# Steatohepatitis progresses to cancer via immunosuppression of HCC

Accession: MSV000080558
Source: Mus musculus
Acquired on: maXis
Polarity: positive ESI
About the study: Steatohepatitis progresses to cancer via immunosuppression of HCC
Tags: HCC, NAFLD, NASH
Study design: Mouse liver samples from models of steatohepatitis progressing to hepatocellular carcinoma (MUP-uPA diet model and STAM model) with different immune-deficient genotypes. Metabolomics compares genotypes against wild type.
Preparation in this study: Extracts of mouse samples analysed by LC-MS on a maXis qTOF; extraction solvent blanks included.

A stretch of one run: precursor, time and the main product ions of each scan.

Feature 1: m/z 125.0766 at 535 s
74.939:29 80.049:44 84.044:27 84.962:50 125.080:100

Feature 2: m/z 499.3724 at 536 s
123.121:8 126.024:7 173.117:6 179.103:6 181.067:5 188.956:5 208.064:5 214.127:7 215.040:5 219.093:5 233.150:5 235.014:5 240.150:5 249.265:4 321.272:5 345.215:6 381.150:6 411.309:6 457.326:7 484.392:6 485.420:6 489.797:5 496.266:7 496.334:6 497.313:15 497.352:27 497.801:5 499.372:100

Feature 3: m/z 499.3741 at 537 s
118.071:8 145.054:6 155.014:6 162.093:5 171.114:5 183.118:7 208.068:7 232.121:7 234.105:6 241.160:7 314.270:5 321.278:5 331.207:7 337.257:6 367.266:5 379.278:5 413.299:5 413.789:5 438.131:6 479.368:9 480.286:5 481.259:5 496.283:6 496.331:7 496.363:7 497.356:37 497.461:5 499.374:100

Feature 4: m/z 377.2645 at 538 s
110.073:9 112.027:9 112.903:12 123.117:8 124.001:10 134.999:6 135.115:9 158.960:8 176.109:6 180.086:7 183.896:8 199.152:6 212.079:12 241.188:8 245.226:9 253.143:7 269.229:6 299.122:6 316.183:11 319.189:12 331.078:8 337.206:9 338.201:6 339.217:7 346.053:10 357.281:7 375.253:9 377.262:100

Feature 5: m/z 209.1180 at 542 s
81.069:6 118.073:5 119.083:6 131.001:9 134.105:5 143.903:5 143.993:8 144.066:7 146.990:5 149.010:6 150.061:3 151.033:5 162.012:5 167.024:22 167.069:7 167.995:4 168.070:5 172.102:10 174.033:7 181.104:31 185.132:6 188.137:5 193.197:4 203.042:4 204.999:5 209.119:100

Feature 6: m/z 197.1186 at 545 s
81.074:8 86.975:15 92.984:6 95.085:35 98.974:10 109.102:15 130.998:36 132.002:14 133.098:4 135.114:9 139.114:5 149.011:100 153.125:5 161.133:10 163.156:12 167.018:26 172.939:5 175.144:10 179.118:12 185.029:6 192.119:8 197.120:54

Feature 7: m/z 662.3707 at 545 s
109.106:9 126.021:12 135.116:10 149.131:8 151.111:11 163.110:5 167.070:5 189.092:5 197.078:100 198.086:5 203.177:5 205.078:5 222.073:7 237.099:9 263.137:6 276.128:16 298.266:6 336.165:6 339.273:6 387.269:5 398.242:5 466.294:6 517.343:5 519.342:8 568.660:5 644.353:5 659.413:9 662.362:34

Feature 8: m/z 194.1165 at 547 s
103.004:12 107.047:7 110.037:9 114.032:5 135.038:17 152.986:7 170.952:7 194.113:100

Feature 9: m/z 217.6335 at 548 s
84.092:9 95.085:8 107.086:9 118.988:7 131.001:27 149.013:37 161.132:9 163.146:7 164.982:6 166.981:5 167.020:17 169.024:7 174.139:6 178.108:5 186.168:5 192.117:10 197.115:39 201.111:7 204.931:4 205.081:9 205.903:4 206.067:9 206.122:100 207.120:8 215.132:19

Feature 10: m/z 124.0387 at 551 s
84.962:5 124.038:100

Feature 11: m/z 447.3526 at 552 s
131.001:6 140.082:6 146.098:5 149.132:4 155.011:4 165.065:5 165.090:7 175.150:4 213.139:8 215.145:4 217.072:6 233.117:5 336.220:4 337.259:4 374.272:6 377.257:7 378.273:10 385.316:7 395.291:5 404.310:5 408.176:5 410.351:5 411.315:7 414.202:5 429.349:6 445.311:7 445.334:6 447.355:100

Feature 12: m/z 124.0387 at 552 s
123.054:6 123.089:2 124.039:100 124.088:39 124.118:6

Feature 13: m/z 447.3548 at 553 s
119.053:10 138.067:8 140.145:10 145.093:9 157.103:7 161.076:9 165.086:25 168.071:12 177.065:11 184.088:9 189.164:9 205.163:8 218.077:8 247.126:8 248.141:10 267.116:8 300.172:9 305.037:8 340.682:11 361.768:9 377.266:20 406.249:8 409.198:8 411.188:9 427.346:8 428.970:10 445.328:17 447.361:100

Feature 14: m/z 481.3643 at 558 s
80.952:5 85.104:4 130.066:5 135.118:4 162.128:4 179.072:7 190.119:4 191.006:5 195.123:4 196.135:7 201.052:4 222.146:4 225.036:6 237.167:5 259.171:4 267.246:5 297.079:4 299.068:7 301.144:5 371.762:5 439.320:4 449.938:5 462.270:4 464.281:5 465.288:5 479.339:6 479.406:4 481.366:100

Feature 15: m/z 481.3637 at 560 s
89.059:2 110.103:2 151.042:2 219.138:2 222.123:2 223.069:4 224.064:2 225.017:2 225.041:2 236.135:2 245.186:2 260.137:2 281.184:3 283.173:2 297.078:3 299.063:4 313.273:3 319.124:2 340.768:2 341.296:3 351.240:2 360.261:2 408.734:3 476.785:2 479.279:5 479.356:6 479.806:2 481.362:100

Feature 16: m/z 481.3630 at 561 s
152.068:2 154.091:2 183.115:2 185.096:2 185.131:2 186.141:2 193.115:2 209.158:2 222.917:2 223.068:6 225.043:5 246.082:2 257.197:3 281.238:2 283.195:2 299.055:3 300.062:3 310.361:2 345.250:3 421.213:2 437.207:2 458.220:2 463.286:2 463.352:4 478.353:3 479.351:6 479.422:2 481.363:100

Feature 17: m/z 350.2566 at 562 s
111.124:6 112.028:5 121.033:6 145.105:7 149.014:4 167.035:5 194.102:6 205.159:4 223.046:11 224.048:3 231.132:4 277.088:3 302.259:5 304.247:5 307.252:7 313.190:11 327.759:8 331.208:8 331.673:7 332.359:7 334.289:4 334.315:4 336.751:5 341.228:5 348.347:3 350.257:100

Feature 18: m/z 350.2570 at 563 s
81.070:4 107.071:5 112.030:29 121.005:3 121.032:4 127.143:4 131.000:8 135.002:4 149.016:3 185.063:5 209.184:5 219.115:4 223.044:14 224.044:4 231.138:11 257.241:4 290.224:3 292.306:4 295.195:8 297.083:5 315.293:4 326.201:6 327.753:14 331.213:14 331.292:3 332.214:7 348.111:4 350.257:100

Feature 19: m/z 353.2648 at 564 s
111.107:6 112.027:7 116.055:6 121.034:12 137.009:6 147.082:6 149.015:13 151.014:6 165.093:14 178.169:8 185.076:5 221.056:6 231.100:6 232.120:5 263.245:6 264.270:5 294.139:11 299.214:5 300.964:6 314.165:6 319.241:5 332.306:5 338.359:6 342.757:6 350.755:6 351.214:5 351.269:6 353.262:100

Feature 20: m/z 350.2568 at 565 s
81.072:12 111.114:9 112.027:51 131.001:12 138.093:9 146.997:9 167.016:8 171.002:10 209.146:10 223.044:15 231.138:32 245.048:11 265.060:10 287.161:9 299.158:11 306.203:11 312.192:9 313.208:17 313.267:12 314.270:19 318.217:12 325.066:10 329.165:20 331.212:27 332.212:9 334.307:9 340.349:10 350.252:100

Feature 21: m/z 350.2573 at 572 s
112.026:7 123.029:2 131.000:9 141.102:2 149.012:6 151.064:3 159.114:3 200.779:2 221.224:3 223.012:2 223.052:8 231.140:7 239.234:8 293.961:2 313.201:10 313.268:11 314.204:3 314.255:2 314.277:2 320.281:2 325.149:3 331.216:17 331.263:3 331.277:3 332.224:3 332.280:2 347.294:3 350.258:100

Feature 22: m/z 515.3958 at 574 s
130.999:7 142.024:12 223.049:6 231.144:12 313.202:10 313.278:4 331.216:17 332.217:6 348.258:5 349.241:8 350.206:4 350.256:100 350.758:36 350.824:4 351.258:18 357.704:4 359.265:3 365.240:3 367.204:4 385.205:4 387.247:5 388.243:4 405.240:7 473.297:4 512.304:7 512.372:5 513.340:15 515.389:24

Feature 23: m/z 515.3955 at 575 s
85.101:3 112.026:4 131.001:8 142.025:26 149.009:5 175.068:4 223.047:3 231.142:12 240.149:5 247.204:3 251.041:3 273.267:3 308.109:3 313.204:9 331.212:14 349.238:5 350.257:100 350.757:23 351.259:5 369.238:4 387.241:8 405.258:3 473.295:4 499.383:3 512.304:3 512.377:5 513.317:23 513.354:18

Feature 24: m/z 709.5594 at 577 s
173.114:2 180.097:2 231.142:7 244.958:3 254.201:3 284.165:3 312.173:3 313.205:2 314.276:5 353.265:100 354.271:16 354.752:3 355.190:3 355.268:3 376.271:4 377.262:3 378.168:2 379.279:89 379.781:2 380.285:25 381.282:5 381.330:3 383.167:6 473.811:2 618.238:3 707.477:2 707.523:2 709.565:3

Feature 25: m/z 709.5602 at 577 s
231.144:3 339.218:2 353.168:2 353.265:100 354.269:20 363.262:4 376.271:4 377.265:2 379.280:87 380.281:15 383.163:2 528.401:3 542.414:2

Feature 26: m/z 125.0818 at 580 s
81.051:18 83.059:21 115.960:22 125.082:100

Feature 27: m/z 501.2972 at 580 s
121.102:3 142.941:4 145.104:4 157.098:3 159.117:4 168.036:3 175.036:3 181.010:3 182.947:3 239.187:3 275.136:3 295.196:3 319.194:3 350.252:9 350.759:5 374.194:3 405.249:3 451.285:4 463.267:4 482.375:3 483.348:4 487.296:3 498.291:4 498.356:8 498.426:5 498.558:3 499.338:22 501.295:100

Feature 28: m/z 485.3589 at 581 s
109.103:1 115.034:1 126.027:1 134.822:1 181.118:1 187.037:1 194.027:1 197.084:1 198.085:1 203.034:1 205.085:2 218.132:2 238.106:1 262.122:2 277.209:3 286.150:1 290.187:1 321.239:2 321.274:11 322.279:4 357.310:2 363.167:1 407.244:1 451.288:1 454.295:1 482.365:3 483.375:19 485.358:100

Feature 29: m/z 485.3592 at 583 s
117.069:1 119.089:2 155.012:1 166.088:1 177.119:1 180.056:1 183.052:1 183.997:1 189.094:2 189.173:1 197.076:4 201.095:1 229.070:1 237.110:1 249.119:1 268.151:1 321.273:13 322.273:3 331.192:1 379.827:1 382.984:1 421.298:1 469.292:2 475.822:1 482.362:3 483.302:4 483.380:39 485.358:100

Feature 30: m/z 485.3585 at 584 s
132.102:3 197.080:4 321.272:11 482.367:9 483.280:3 483.379:100 485.359:85

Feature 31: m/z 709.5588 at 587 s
351.283:4 353.265:36 354.270:7 379.225:4 379.280:100 380.284:20 381.289:3

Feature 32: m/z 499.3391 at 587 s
119.048:2 140.067:17 141.074:2 142.953:1 155.006:1 184.050:1 213.947:2 283.186:2 305.199:1 321.177:1 321.239:1 339.227:3 360.010:2 363.253:2 365.241:2 379.272:2 385.229:1 385.779:2 441.213:2 457.367:2 462.265:2 483.382:1 496.428:1 497.231:3 497.269:8 497.351:13 497.487:2 499.340:100

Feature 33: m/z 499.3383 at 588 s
83.085:2 133.099:2 140.067:25 141.064:2 149.132:2 154.030:2 168.033:3 177.161:1 188.115:1 194.058:1 205.121:1 223.173:3 226.067:2 232.998:1 255.093:1 305.223:2 351.228:1 356.292:2 388.239:2 400.281:1 463.260:2 480.277:2 483.906:2 496.338:3 497.277:11 497.350:8 497.420:3 499.338:100

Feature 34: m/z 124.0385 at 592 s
80.051:7 84.962:3 102.972:4 116.966:4 124.037:100

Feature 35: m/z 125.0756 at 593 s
84.047:22 115.964:14 116.971:17 125.078:100

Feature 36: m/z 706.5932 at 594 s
86.097:6 87.101:2 184.072:51 220.109:2 260.113:3 278.282:3 316.317:2 349.273:3 350.223:4 350.301:100 351.304:31 354.137:3 366.141:2 377.197:3 377.292:2 378.275:3 379.279:38 380.215:2 380.286:6 389.279:3 425.783:2 554.921:2 661.415:3 687.473:2 703.412:4 703.462:5 703.568:12 704.581:4

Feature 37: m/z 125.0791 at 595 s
80.050:26 83.061:20 84.045:25 84.958:50 108.045:21 125.081:100

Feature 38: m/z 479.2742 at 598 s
97.103:7 109.100:5 123.112:7 125.133:5 135.118:8 147.114:5 159.114:5 161.129:11 165.089:10 179.154:6 207.171:5 208.061:6 213.165:5 257.072:5 313.252:9 317.251:5 341.172:5 396.261:5 419.310:5 445.264:7 447.384:5 456.203:5 459.414:5 464.277:7 466.228:8 476.406:6 477.392:9 479.276:100

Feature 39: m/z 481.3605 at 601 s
76.970:4 93.069:3 107.089:4 149.129:3 151.103:3 152.076:3 161.134:3 168.096:3 191.107:5 201.162:5 233.063:3 252.183:3 313.268:5 320.194:3 335.896:4 337.256:3 356.192:3 373.147:4 379.210:3 446.182:4 449.247:3 453.370:9 461.319:3 473.338:4 479.275:34 479.353:22 479.407:5 481.364:100

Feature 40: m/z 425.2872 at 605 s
81.069:1 109.100:1 111.112:1 149.094:2 151.150:1 163.112:1 163.145:2 165.090:13 172.144:1 179.179:1 191.101:1 205.121:3 206.125:1 207.136:1 219.139:2 220.139:1 269.219:1 270.150:1 272.246:1 277.861:1 285.237:1 324.290:1 363.958:1 373.817:1 396.246:1 414.795:1 423.269:1 425.287:100

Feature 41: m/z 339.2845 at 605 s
85.019:5 95.083:8 162.125:5 163.146:3 196.138:9 235.112:4 279.093:6 307.715:9 321.272:4 323.256:5 335.157:3 335.836:3 336.249:4 337.259:14 339.288:100

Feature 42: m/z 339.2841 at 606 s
81.073:3 123.114:3 132.110:4 170.119:3 174.980:3 179.085:2 188.121:4 229.190:4 263.090:3 292.090:3 299.125:4 299.252:6 303.154:3 312.231:3 313.207:3 321.254:3 321.279:6 325.267:3 336.191:2 337.102:4 337.272:11 339.287:100

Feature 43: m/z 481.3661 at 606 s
105.983:4 121.101:5 133.988:5 137.130:3 168.028:4 175.033:3 302.134:4 319.244:3 323.702:5 327.773:4 340.266:3 363.179:4 367.155:4 371.250:3 384.326:4 395.288:3 423.314:4 437.251:4 448.265:3 460.320:3 461.405:4 462.271:3 464.282:3 467.326:4 478.394:5 479.275:6 479.352:33 481.364:100

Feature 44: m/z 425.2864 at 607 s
81.073:2 95.092:2 109.100:2 111.116:2 137.134:2 142.077:1 161.133:1 165.090:14 166.078:1 177.090:2 177.139:2 181.157:2 205.122:3 213.160:2 245.213:1 261.275:1 317.250:3 345.276:3 359.294:2 371.290:3 399.356:1 407.995:1 409.341:2 422.436:2 423.283:3 423.312:3 423.373:2 425.287:100

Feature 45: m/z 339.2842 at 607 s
112.109:7 117.067:7 121.065:8 121.103:10 165.091:11 202.119:8 210.109:5 221.115:10 264.259:7 292.195:6 310.168:6 318.203:9 337.103:4 337.152:14 337.230:11 337.267:48 339.286:100

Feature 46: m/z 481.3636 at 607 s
83.085:3 93.057:4 97.068:3 101.062:3 123.087:3 145.106:5 168.039:5 179.161:3 183.044:3 215.051:3 215.179:3 247.040:5 284.095:4 311.295:5 316.165:3 325.228:3 336.294:3 346.280:3 367.138:4 373.271:5 446.267:3 453.278:3 461.395:5 472.353:5 474.064:3 479.274:15 479.356:17 481.367:100

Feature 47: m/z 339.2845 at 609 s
115.049:6 118.044:5 142.982:4 149.066:8 174.125:6 204.956:4 209.089:7 214.093:4 219.181:7 231.123:5 245.212:7 249.182:4 261.105:4 262.723:3 269.202:3 271.975:6 276.917:5 318.174:4 337.270:54 339.283:100

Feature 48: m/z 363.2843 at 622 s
81.066:15 139.015:17 160.032:13 163.149:13 169.015:12 184.965:7 197.108:13 200.145:16 234.099:10 250.994:13 267.050:16 287.105:18 306.976:10 361.176:12 363.282:100

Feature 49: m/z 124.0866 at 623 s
115.967:3 124.086:100

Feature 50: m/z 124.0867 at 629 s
99.947:6 124.087:100

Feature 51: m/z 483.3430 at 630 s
92.052:1 99.081:1 103.880:1 120.081:1 137.135:1 149.127:1 202.166:1 203.187:1 219.140:1 220.847:1 225.030:1 257.158:1 298.254:1 337.192:1 339.219:1 342.187:1 342.368:1 344.224:1 351.224:1 357.157:1 366.179:1 381.194:1 399.142:1 422.336:1 473.401:1 480.574:1 481.365:26 483.344:100
